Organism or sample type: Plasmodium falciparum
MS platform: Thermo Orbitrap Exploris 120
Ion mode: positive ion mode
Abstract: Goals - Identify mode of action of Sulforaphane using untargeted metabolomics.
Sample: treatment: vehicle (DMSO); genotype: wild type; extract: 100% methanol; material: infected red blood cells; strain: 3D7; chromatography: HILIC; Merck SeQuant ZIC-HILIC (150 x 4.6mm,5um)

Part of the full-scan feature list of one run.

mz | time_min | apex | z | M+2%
636.603 | 18.15 | 8.9e5 | - | -
680.985 | 18.15 | 8.8e5 | - | -
671.090 | 18.15 | 8.5e5 | - | -
813.509 | 18.15 | 7.9e5 | - | -
457.356 | 18.15 | 7.1e5 | - | -
675.760 | 18.15 | 7.0e5 | - | -
401.248 | 18.15 | 6.3e5 | - | -
812.543 | 18.15 | 6.1e5 | - | -
491.299 | 18.15 | 5.9e5 | - | -
216.179 | 18.15 | 4.7e5 | - | -
658.516 | 18.17 | 1.8e6 | - | -
640.806 | 18.17 | 1.6e6 | - | -
663.019 | 18.17 | 1.4e6 | - | -
693.636 | 18.17 | 1.4e6 | - | -
676.027 | 18.17 | 1.1e6 | - | -
685.031 | 18.17 | 1.1e6 | - | -
632.100 | 18.17 | 9.9e5 | - | -
624.214 | 18.17 | 9.8e5 | - | -
640.315 | 18.17 | 9.6e5 | - | -
654.315 | 18.17 | 8.9e5 | - | -
676.126 | 18.17 | 8.5e5 | - | -
788.544 | 18.17 | 6.7e5 | - | -
467.324 | 18.17 | 5.3e5 | - | -
688.520 | 18.17 | 4.7e5 | - | -
169.878 | 18.17 | 3.0e5 | - | -
383.296 | 18.18 | 1.8e6 | - | -
641.107 | 18.18 | 1.5e6 | - | -
675.983 | 18.18 | 1.4e6 | - | -
202.217 | 18.18 | 1.3e6 | - | -
649.710 | 18.18 | 1.3e6 | - | -
680.629 | 18.18 | 1.2e6 | - | -
693.838 | 18.18 | 9.1e5 | - | -
113.337 | 18.18 | 8.4e5 | - | -
620.484 | 18.18 | 8.4e5 | - | -
698.439 | 18.18 | 8.1e5 | - | -
796.373 | 18.18 | 7.8e5 | - | -
645.108 | 18.18 | 7.6e5 | - | -
451.328 | 18.18 | 6.5e5 | - | -
667.522 | 18.18 | 6.5e5 | - | -
661.503 | 18.18 | 6.2e5 | - | -
632.582 | 18.18 | 6.1e5 | - | -
628.489 | 18.18 | 5.8e5 | - | -
907.687 | 18.18 | 5.6e5 | - | -
539.417 | 18.18 | 5.4e5 | - | -
77.505 | 18.18 | 5.0e5 | - | -
272.197 | 18.18 | 4.2e5 | - | -
386.265 | 18.18 | 3.7e5 | - | -
454.848 | 18.20 | 1.2e6 | - | -
689.334 | 18.20 | 1.0e6 | - | -
667.120 | 18.20 | 9.5e5 | - | -
343.306 | 18.20 | 3.6e5 | - | -
453.382 | 18.21 | 1.8e6 | - | -
632.200 | 18.21 | 1.5e6 | - | -
435.333 | 18.21 | 1.5e6 | - | -
744.554 | 18.21 | 1.4e6 | - | -
671.825 | 18.21 | 1.4e6 | - | -
676.329 | 18.21 | 1.3e6 | - | -
680.728 | 18.21 | 1.0e6 | - | -
676.428 | 18.21 | 9.9e5 | - | -
661.195 | 18.21 | 9.7e5 | - | -
1026.969 | 18.21 | 5.3e5 | - | -
716.522 | 18.21 | 5.1e5 | - | -
463.352 | 18.21 | 4.0e5 | - | -
227.181 | 18.23 | 1.8e6 | - | -
680.013 | 18.23 | 1.6e6 | - | -
667.323 | 18.23 | 1.3e6 | - | -
695.326 | 18.23 | 1.3e6 | - | -
542.428 | 18.23 | 1.1e6 | - | -
658.617 | 18.23 | 1.1e6 | - | -
658.313 | 18.23 | 1.1e6 | 2 | -
644.226 | 18.23 | 1.0e6 | - | -
700.217 | 18.23 | 1.0e6 | 3 | -
680.929 | 18.23 | 9.6e5 | - | -
685.431 | 18.23 | 8.8e5 | - | -
454.380 | 18.23 | 5.8e5 | - | -
169.879 | 18.23 | 5.1e5 | - | -
679.615 | 18.23 | 3.9e5 | - | -
453.310 | 18.24 | 2.3e6 | - | -
656.416 | 18.24 | 1.1e6 | - | -
671.626 | 18.24 | 7.3e5 | - | -
467.360 | 18.24 | 4.8e5 | - | -
733.557 | 18.24 | 4.4e5 | - | -
342.265 | 18.24 | 4.3e5 | - | -
278.212 | 18.24 | 3.1e5 | - | -
383.797 | 18.24 | 2.8e5 | - | -
746.570 | 18.26 | 2.5e6 | - | -
667.221 | 18.26 | 1.9e6 | - | -
453.301 | 18.26 | 1.5e6 | - | -
218.154 | 18.26 | 1.5e6 | - | -
679.429 | 18.26 | 8.9e5 | - | -
453.415 | 18.26 | 8.3e5 | - | -
653.914 | 18.26 | 8.3e5 | - | -
745.557 | 18.26 | 8.2e5 | - | -
658.415 | 18.26 | 7.1e5 | - | -
700.328 | 18.26 | 7.0e5 | - | -
665.866 | 18.26 | 6.4e5 | - | -
627.899 | 18.26 | 5.1e5 | - | -
412.305 | 18.26 | 4.0e5 | - | -
227.168 | 18.27 | 2.1e6 | - | -
227.169 | 18.27 | 1.2e6 | - | -
227.185 | 18.27 | 8.8e5 | - | -
213.178 | 18.27 | 5.2e5 | - | -
227.188 | 18.27 | 4.9e5 | - | -
316.108 | 18.27 | 2.6e5 | - | -
710.554 | 18.29 | 1.7e6 | 1 | -
732.554 | 18.29 | 8.5e5 | - | -
768.595 | 18.29 | 7.7e5 | 1 | -
229.179 | 18.29 | 6.1e5 | - | -
187.126 | 18.29 | 5.5e5 | - | -
194.118 | 18.29 | 3.2e5 | - | -
566.428 | 18.30 | 1.2e6 | - | -
717.467 | 18.30 | 1.0e6 | 1 | -
661.497 | 18.30 | 5.6e5 | - | -
276.728 | 18.30 | 4.9e5 | - | -
782.569 | 18.30 | 4.8e5 | - | -
810.601 | 18.32 | 6.8e5 | - | -
645.208 | 18.32 | 5.6e5 | - | -
752.559 | 18.32 | 4.0e5 | - | -
453.310 | 18.33 | 5.6e5 | - | -
645.309 | 18.33 | 4.4e5 | - | -
463.353 | 18.33 | 3.2e5 | - | -
234.912 | 18.33 | 2.9e5 | - | -
808.585 | 18.35 | 5.2e5 | - | -
504.710 | 18.35 | 4.6e5 | - | -
415.777 | 18.36 | 1.4e6 | - | -
411.780 | 18.36 | 1.2e6 | - | -
747.573 | 18.36 | 1.2e6 | - | -
340.273 | 18.36 | 8.9e5 | - | -
316.260 | 18.36 | 3.5e5 | - | -
506.707 | 18.36 | 3.1e5 | - | -
680.331 | 18.36 | 2.8e5 | - | -
113.337 | 18.36 | 2.7e5 | - | -
113.071 | 18.38 | 5.1e5 | - | -
671.826 | 18.38 | 4.2e5 | - | -
236.910 | 18.38 | 3.4e5 | - | -
700.552 | 18.38 | 3.4e5 | - | -
680.484 | 18.39 | 5.2e5 | - | -
174.128 | 18.39 | 4.3e5 | - | -
972.677 | 18.39 | 2.5e5 | - | -
340.246 | 18.41 | 5.9e5 | - | -
417.775 | 18.41 | 3.6e5 | - | -
103.955 | 18.41 | 2.5e5 | - | -
413.778 | 18.42 | 1.6e6 | 1 | -
785.589 | 18.42 | 4.7e5 | - | -
502.711 | 18.42 | 4.6e5 | - | -
231.124 | 18.42 | 4.4e5 | - | -
758.570 | 18.44 | 1.5e6 | - | -
192.888 | 18.44 | 6.7e5 | - | -
194.886 | 18.44 | 6.3e5 | - | -
132.102 | 18.44 | 5.0e5 | - | -
971.673 | 18.44 | 4.0e5 | - | -
836.616 | 18.44 | 3.0e5 | - | -
210.899 | 18.44 | 2.3e5 | - | -
373.233 | 18.45 | 2.2e6 | 1 | -
734.570 | 18.45 | 2.2e6 | 1 | -
787.669 | 18.45 | 1.5e6 | - | -
84.510 | 18.45 | 8.2e5 | - | -
811.669 | 18.45 | 7.5e5 | - | -
87.625 | 18.45 | 5.0e5 | - | -
660.557 | 18.45 | 4.9e5 | - | -
791.626 | 18.45 | 3.4e5 | - | -
498.341 | 18.45 | 3.4e5 | - | -
84.622 | 18.45 | 3.3e5 | - | -
811.604 | 18.45 | 3.2e5 | - | -
194.084 | 18.45 | 2.8e5 | - | -
802.632 | 18.45 | 2.4e5 | - | -
454.368 | 18.45 | 2.4e5 | - | -
812.617 | 18.47 | 3.8e5 | - | -
81.045 | 18.48 | 2.2e6 | - | -
775.605 | 18.48 | 6.9e5 | - | -
784.585 | 18.50 | 7.9e5 | - | -
788.671 | 18.51 | 7.8e5 | - | -
759.573 | 18.51 | 7.3e5 | - | -
349.265 | 18.51 | 3.2e5 | - | -
679.451 | 18.51 | 2.4e5 | - | -
222.112 | 18.53 | 7.7e5 | - | -
679.550 | 18.53 | 5.2e5 | - | -
774.601 | 18.55 | 1.4e6 | - | -
812.672 | 18.55 | 3.9e5 | - | -
813.620 | 18.55 | 2.6e5 | - | -
225.196 | 18.56 | 2.2e6 | - | -
89.071 | 18.56 | 7.2e5 | - | -
649.711 | 18.56 | 2.6e5 | - | -
612.557 | 18.58 | 3.5e5 | - | -
801.685 | 18.59 | 4.3e5 | - | -
106.086 | 18.59 | 3.8e5 | - | -
672.424 | 18.59 | 2.4e5 | - | -
226.200 | 18.61 | 3.4e5 | - | -
162.149 | 18.62 | 2.1e6 | - | -
790.623 | 18.64 | 1.4e6 | - | -
638.573 | 18.64 | 8.3e5 | 1 | -
763.602 | 18.64 | 4.0e5 | - | -
999.705 | 18.64 | 3.2e5 | - | -
90.410 | 18.64 | 2.9e5 | - | -
841.716 | 18.67 | 6.1e5 | - | -
636.556 | 18.68 | 4.7e5 | - | -
802.688 | 18.68 | 2.9e5 | - | -
95.060 | 18.71 | 1.5e6 | - | -
166.089 | 18.71 | 5.7e5 | - | -
763.604 | 18.71 | 4.7e5 | - | -
